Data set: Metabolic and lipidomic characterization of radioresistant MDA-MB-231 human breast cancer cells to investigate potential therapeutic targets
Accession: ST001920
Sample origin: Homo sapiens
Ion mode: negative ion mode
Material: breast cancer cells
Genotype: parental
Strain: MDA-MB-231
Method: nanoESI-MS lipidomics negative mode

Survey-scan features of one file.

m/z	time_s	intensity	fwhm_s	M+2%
510.4	48	3.5e3	6	-
552.3	48	3.2e3	2	-
623.1	48	2.4e3	11	-
818.5	48	4.6e3	9	-
632.8	48	3.8e3	23	-
589.7	48	2.6e3	1	-
557.0	48	5.3e3	16	-
719.6	48	3.1e3	6	-
507.2	48	2.6e3	10	-
886.5	48	5.0e3	1	-
588.0	48	4.8e3	4	-
888.7	48	4.7e3	5	-
836.4	48	4.1e3	6	-
1062.4	48	2.4e3	4	-
1043.5	48	2.3e3	9	-
606.9	48	5.7e3	13	-
834.6	48	3.1e3	2	-
587.3	49	5.6e3	1	-
613.0	49	4.8e3	9	-
508.6	49	4.2e3	3	-
792.5	49	3.2e3	6	-
579.0	49	3.0e3	8	-
600.0	49	2.7e3	8	-
634.8	49	2.6e3	9	-
633.2	49	2.5e3	2	-
538.8	49	6.3e3	3	-
596.4	49	4.6e3	2	-
864.1	49	4.2e3	1	-
612.6	49	4.2e3	5	-
594.9	49	4.1e3	3	-
595.9	49	3.8e3	2	-
533.0	49	3.4e3	8	-
1064.5	49	3.1e3	10	-
806.3	49	2.6e3	1	-
842.4	49	2.4e3	2	-
558.0	49	3.8e3	10	-
615.5	49	3.3e3	4	-
889.7	49	3.3e3	7	-
883.6	49	2.4e3	5	-
617.0	49	4.0e3	7	-
